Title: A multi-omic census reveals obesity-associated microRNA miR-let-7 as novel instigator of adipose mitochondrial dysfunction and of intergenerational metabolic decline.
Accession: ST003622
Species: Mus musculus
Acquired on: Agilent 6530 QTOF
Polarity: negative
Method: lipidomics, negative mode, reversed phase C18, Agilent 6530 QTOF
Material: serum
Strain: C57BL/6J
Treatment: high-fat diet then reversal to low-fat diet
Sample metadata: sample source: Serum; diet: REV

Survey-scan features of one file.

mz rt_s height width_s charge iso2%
241.214 688 1.1e3 16 - -
422.996 688 1.1e3 13 - -
382.132 688 1.1e3 8 - -
482.153 688 1.3e3 3 - -
469.201 689 1.8e3 11 - -
341.109 689 2.1e3 34 - -
219.004 689 1.5e3 23 - -
915.011 689 1.4e3 53 - -
142.115 689 1.3e3 18 - -
469.280 689 1.2e3 7 - -
159.075 690 2.4e3 10 - -
100.997 690 2.2e3 3 - -
302.999 690 1.2e3 34 - -
155.027 690 1.7e3 8 - -
635.030 690 1.5e3 40 - -
814.988 690 1.1e3 14 - -
155.000 691 3.2e3 16 - -
288.014 691 2.6e3 5 - -
256.235 691 2.3e3 35 - -
198.974 691 2.1e3 91 - -
776.614 691 1.2e3 64 - -
217.120 691 2.5e3 20 - -
375.177 691 1.6e3 20 - -
294.179 691 1.3e3 16 - -
301.004 691 1.2e3 4 - -
435.168 691 1.2e3 2 - -
98.939 692 1.8e3 96 - -
745.013 692 1.4e3 6 - -
358.997 692 1.7e3 7 - -
221.001 692 1.6e3 9 - -
146.968 692 1.5e3 17 - -
463.180 692 1.2e3 8 - -
182.987 692 1.1e3 14 - -
202.067 692 1.1e3 12 - -
353.204 693 1.9e3 33 - -
297.080 693 1.5e3 11 - -
382.132 693 1.3e3 23 - -
181.068 693 1.3e3 11 - -
422.991 693 1.2e3 11 - -
383.011 694 1.4e3 41 - -
197.962 694 1.4e3 28 - -
441.254 694 1.3e3 34 - -
363.135 694 1.2e3 6 - -
384.998 694 1.1e3 4 - -
487.303 694 1.5e3 34 - -
340.121 694 1.3e3 11 - -
447.024 695 2.5e3 15 - -
449.008 695 1.8e3 21 - -
269.242 695 1.7e3 8 - -
308.000 695 1.3e3 5 - -
209.005 696 2.3e3 10 - -
179.059 696 1.5e3 3 - -
102.933 696 1.5e3 44 - -
908.995 696 1.2e3 19 - -
139.007 696 1.2e3 15 - -
401.129 696 1.2e3 4 - -
657.017 696 1.4e3 42 - -
663.019 697 1.2e3 6 - -
288.016 697 2.8e3 4 - -
225.020 697 2.1e3 10 - -
695.007 697 2.0e3 88 - -
282.975 697 1.7e3 33 - -
465.014 697 1.5e3 88 - -
403.118 697 1.4e3 20 - -
464.129 697 1.3e3 3 - -
100.998 698 1.9e3 8 - -
138.020 698 1.4e3 33 - -
786.009 698 1.1e3 57 - -
159.076 698 2.5e3 6 - -
684.979 698 1.9e3 125 - -
121.032 698 1.8e3 7 - -
220.997 698 1.8e3 4 - -
174.001 698 1.6e3 74 - -
650.994 698 1.1e3 7 - -
365.028 699 2.7e3 106 - -
440.998 699 1.9e3 21 - -
282.973 699 1.5e3 2 - -
644.972 699 1.1e3 6 - -
101.017 700 1.6e3 3 - -
958.971 700 1.3e3 92 - -
978.983 700 1.2e3 24 - -
813.012 700 1.4e3 56 - -
271.084 700 1.3e3 14 - -
389.025 701 1.6e3 4 - -
202.030 701 1.3e3 8 - -
301.008 701 1.6e3 22 - -
401.135 701 1.2e3 33 - -
961.038 702 1.9e3 46 - -
814.997 702 1.1e3 8 - -
197.962 702 1.4e3 23 - -
209.004 703 2.2e3 59 - -
553.031 703 1.6e3 60 - -
865.022 703 1.4e3 46 - -
1043.036 703 1.2e3 28 - -
299.143 703 1.6e3 5 - -
813.020 703 1.3e3 5 - -
547.017 703 1.2e3 47 - -
307.027 704 2.3e3 36 - -
113.070 704 2.8e3 13 - -
766.987 704 1.4e3 9 - -
181.070 704 1.4e3 12 - -
155.004 705 3.1e3 9 - -
198.973 705 1.7e3 4 - -
499.033 705 2.1e3 18 - -
179.057 705 1.8e3 37 - -
465.014 705 1.4e3 68 - -
792.861 706 1.2e3 19 - -
650.990 706 1.2e3 9 - -
99.005 706 1.2e3 23 - -
827.010 706 1.2e3 15 - -
203.102 706 1.1e3 2 - -
520.966 706 2.3e3 165 - -
155.027 706 1.7e3 2 - -
340.124 706 1.4e3 41 - -
403.113 706 1.2e3 3 - -
220.998 707 1.7e3 30 - -
423.135 707 1.4e3 2 - -
169.018 707 1.2e3 7 - -
160.055 708 1.3e3 6 - -
195.079 708 1.1e3 5 - -
483.137 708 1.2e3 11 - -
156.026 709 1.2e3 16 - -
101.000 710 2.6e3 3 - -
560.991 710 1.6e3 159 - -
663.032 710 1.7e3 35 - -
401.131 710 1.2e3 13 - -
299.143 711 1.6e3 8 - -
704.007 711 1.2e3 131 - -
978.992 711 1.1e3 38 - -
657.013 711 1.1e3 15 - -
225.021 711 2.2e3 11 - -
440.995 711 1.9e3 10 - -
423.127 711 1.6e3 24 - -
337.230 711 1.3e3 13 - -
139.006 711 1.2e3 10 - -
113.070 712 2.6e3 13 - -
469.200 712 2.0e3 9 - -
531.005 712 1.7e3 30 - -
297.081 712 1.5e3 42 - -
181.064 712 1.4e3 10 - -
693.008 712 1.4e3 4 - -
154.999 712 2.5e3 4 - -
581.035 712 1.8e3 44 - -
238.996 712 1.4e3 16 - -
276.991 713 2.5e3 112 - -
629.021 713 1.4e3 6 - -
726.979 713 1.1e3 28 - -
410.312 713 1.1e3 35 - -
311.169 714 1.4e3 4 - -
687.002 714 1.7e3 36 - -
469.267 714 1.4e3 4 - -
947.009 714 1.2e3 18 - -
482.150 715 1.7e3 62 - -
447.023 715 2.7e3 5 - -
253.032 715 2.2e3 23 - -
421.160 715 1.2e3 2 - -
225.019 716 1.9e3 6 - -
449.005 716 1.6e3 5 - -
403.117 716 1.4e3 26 - -
363.132 716 1.2e3 10 - -
302.999 716 1.4e3 26 - -
529.007 717 1.6e3 5 - -
274.963 717 1.1e3 27 - -
629.017 717 1.5e3 125 - -
769.000 717 1.2e3 78 - -
271.085 718 1.2e3 16 - -
382.131 718 1.2e3 7 - -
489.286 718 1.1e3 7 - -
240.096 718 2.0e3 67 - -
217.120 719 2.2e3 4 - -
375.176 719 1.4e3 8 - -
469.201 719 2.2e3 6 - -
504.998 719 2.1e3 311 - -
307.999 719 1.5e3 14 - -
745.025 719 1.4e3 37 - -
859.011 719 1.3e3 152 - -
241.091 720 1.2e3 3 - -
160.058 720 1.1e3 8 - -
806.994 721 1.7e3 193 - -
219.005 721 1.3e3 16 - -
212.098 721 1.2e3 10 - -
627.219 721 1.2e3 9 - -
1119.014 721 1.1e3 8 - -
422.129 722 2.8e3 52 - -
851.002 722 1.1e3 10 - -
529.008 722 1.8e3 8 - -
309.175 722 1.7e3 5 - -
777.009 722 1.5e3 96 - -
650.993 722 1.2e3 33 - -
739.018 722 1.1e3 9 - -
288.010 723 2.8e3 5 - -
101.018 723 1.8e3 9 - -
319.226 723 1.5e3 5 - -
449.011 723 1.3e3 2 - -
181.065 724 1.3e3 7 - -
440.997 724 1.9e3 25 - -
493.020 724 1.2e3 41 - -
203.029 725 1.8e3 29 - -
203.098 725 1.4e3 9 - -
288.014 725 3.1e3 2 1 -
253.034 725 2.1e3 5 - -
299.143 725 1.4e3 5 - -
233.029 725 1.3e3 18 - -
240.977 726 1.9e3 13 - -
382.129 726 1.3e3 9 - -
396.986 726 1.1e3 16 - -
283.032 726 3.2e3 31 - -
464.135 726 1.5e3 39 - -
238.999 726 1.2e3 4 - -
401.134 726 1.1e3 6 - -
307.026 727 2.3e3 16 - -
271.084 727 1.3e3 11 - -
173.999 727 1.5e3 4 - -
769.006 727 1.4e3 7 - -
732.993 727 1.3e3 45 - -
352.209 727 1.2e3 6 - -
446.200 727 1.7e3 7 - -
301.005 727 1.6e3 15 - -
363.137 727 1.4e3 17 - -
627.207 727 1.3e3 3 - -
155.000 728 3.0e3 46 - -
447.022 728 2.8e3 13 - -
269.247 728 1.1e3 5 - -
238.994 729 1.5e3 3 - -
422.990 729 1.2e3 9 - -
169.059 729 1.2e3 4 - -
441.250 729 1.1e3 11 - -
456.030 729 1.1e3 11 - -
1101.001 729 1.1e3 26 - -
253.031 729 2.1e3 24 - -
611.016 729 1.4e3 5 - -
146.971 729 1.3e3 7 - -
219.007 729 1.3e3 4 - -
337.226 729 1.1e3 8 - -
469.201 730 2.2e3 3 - -
240.095 730 2.0e3 3 - -
202.029 730 1.6e3 11 - -
139.007 730 1.1e3 22 - -
739.007 730 1.1e3 4 - -
307.027 730 2.6e3 5 - -
793.007 730 1.3e3 36 - -
381.158 730 1.3e3 3 - -
421.159 730 1.2e3 12 - -
464.130 730 1.2e3 8 - -
288.013 731 3.3e3 5 - -
389.029 731 2.6e3 88 - -
100.998 731 2.3e3 29 - -
311.166 731 1.6e3 24 - -
775.012 731 1.2e3 18 - -
381.228 731 1.2e3 5 - -
387.193 731 3.1e3 2 - -
271.087 731 1.3e3 8 - -
745.016 732 1.4e3 13 - -
352.212 732 1.3e3 6 - -
693.006 732 1.7e3 29 - -
301.006 732 1.5e3 5 - -
299.143 732 1.4e3 8 - -
217.121 733 2.3e3 16 - -
341.108 733 1.9e3 18 - -
240.977 733 1.9e3 6 - -
203.027 733 1.5e3 4 - -
449.011 733 1.4e3 10 - -
642.994 733 1.8e3 33 - -
233.028 733 1.1e3 5 - -
620.023 733 1.1e3 16 - -
142.114 734 1.3e3 4 - -
656.882 734 1.3e3 14 - -
529.007 734 1.7e3 6 - -
792.860 734 1.3e3 31 - -
383.011 734 1.1e3 17 - -
219.005 735 1.3e3 7 - -
212.096 735 1.2e3 9 - -
270.089 735 1.1e3 16 - -
155.028 736 1.7e3 13 - -
179.057 736 1.3e3 4 - -
447.020 736 3.0e3 21 - -
551.216 736 1.8e3 7 - -
465.018 736 1.3e3 6 - -
401.131 736 1.3e3 39 - -
850.995 736 1.1e3 9 - -
358.993 737 1.9e3 5 - -
220.999 737 1.3e3 15 - -
253.034 737 1.8e3 3 - -
200.971 737 1.2e3 16 - -
203.030 738 1.8e3 16 - -
238.996 738 1.4e3 12 - -
353.202 738 1.3e3 3 - -
202.028 738 1.2e3 4 - -
240.096 738 2.2e3 19 - -
949.008 738 1.6e3 126 - -
449.017 738 1.3e3 4 - -
307.026 739 2.4e3 5 - -
233.027 739 1.1e3 3 - -
745.027 739 1.5e3 14 - -
469.269 739 1.5e3 5 - -
181.069 739 1.4e3 3 - -
303.000 739 1.2e3 17 - -
146.968 740 1.6e3 23 - -
195.082 740 1.2e3 11 - -
301.007 740 1.7e3 7 - -
271.083 740 1.6e3 7 - -
478.985 740 1.5e3 5 - -
320.999 741 3.2e3 22 - -
142.115 741 1.3e3 2 - -
620.021 741 1.1e3 10 - -
1125.039 741 1.1e3 13 - -
282.974 742 2.1e3 47 - -
221.003 742 1.1e3 5 - -
374.993 742 2.0e3 37 - -
1031.005 742 1.4e3 102 - -
1060.998 742 1.1e3 49 - -
855.001 743 2.0e3 80 - -
711.015 743 1.3e3 71 - -
384.999 743 1.2e3 26 - -
875.018 743 1.1e3 6 - -
352.213 743 1.4e3 5 - -
693.014 743 1.4e3 5 - -
341.109 744 2.0e3 45 - -
422.993 744 1.3e3 28 - -
888.998 744 1.3e3 11 - -
288.011 745 3.3e3 13 - -
523.000 745 1.8e3 46 - -
241.093 745 1.2e3 10 - -
283.029 745 3.3e3 13 - -
1012.988 746 1.2e3 31 - -
538.020 746 1.1e3 7 - -
493.018 746 1.1e3 4 - -
101.017 746 1.8e3 5 - -
650.992 746 1.2e3 20 - -
100.998 748 2.5e3 7 - -
311.168 748 1.5e3 20 - -
421.152 748 1.3e3 11 - -
908.998 748 1.1e3 6 - -
587.001 748 2.5e3 275 - -
169.060 748 1.3e3 11 - -
865.024 749 1.5e3 20 - -
219.004 749 1.3e3 14 - -
711.013 749 1.1e3 5 - -
309.172 749 1.7e3 31 - -
219.008 749 1.2e3 12 - -
642.991 750 1.4e3 3 - -
139.004 750 1.2e3 12 - -
113.070 750 2.9e3 28 - -
238.998 750 1.5e3 16 - -
487.303 750 1.5e3 35 - -
793.013 750 1.2e3 9 - -
449.007 751 1.6e3 6 - -
325.182 751 1.5e3 27 - -
415.304 751 1.3e3 27 - -
373.201 751 1.1e3 14 - -
340.121 752 1.1e3 21 - -
352.211 752 1.6e3 27 - -
821.012 752 1.2e3 11 - -
225.994 753 2.0e3 66 - -
365.026 753 2.9e3 14 - -
220.998 753 1.3e3 7 - -
859.003 753 1.3e3 3 - -
363.136 753 1.2e3 12 - -
438.967 754 2.2e3 234 - -
202.030 754 1.3e3 7 - -
958.977 754 1.2e3 32 - -
480.983 754 1.1e3 9 - -
179.058 754 1.6e3 23 - -
909.009 754 1.1e3 18 - -
695.010 755 1.9e3 82 - -
531.007 755 1.6e3 20 - -
769.001 755 1.5e3 75 - -
159.076 755 2.6e3 57 - -
100.997 755 2.1e3 7 - -
687.001 755 1.8e3 31 - -
423.125 755 1.4e3 28 - -
991.003 755 1.2e3 15 - -
486.993 755 1.1e3 4 - -
390.001 756 2.8e3 74 - -
217.121 756 2.0e3 19 - -
155.026 756 1.8e3 6 - -
101.017 756 1.7e3 4 - -
221.002 756 1.4e3 4 - -
337.229 756 1.2e3 34 - -
446.202 757 2.1e3 66 - -
1079.977 757 1.6e3 3 - -
146.972 757 1.2e3 3 - -
997.010 758 1.4e3 82 - -
373.198 758 1.2e3 3 - -
776.614 758 1.1e3 27 - -
478.993 758 1.3e3 7 - -
325.186 758 1.2e3 3 - -
514.322 758 1.2e3 10 - -
241.092 759 1.3e3 19 - -
382.132 759 1.2e3 9 - -
212.096 759 1.2e3 5 - -
401.125 759 1.1e3 5 - -
192.958 760 1.2e3 22 - -
958.970 760 1.1e3 8 - -
486.987 760 1.1e3 17 - -
449.012 761 1.9e3 3 - -
356.965 761 1.7e3 239 - -
197.962 761 1.5e3 54 - -
220.999 761 1.3e3 13 - -
142.115 761 1.3e3 6 - -
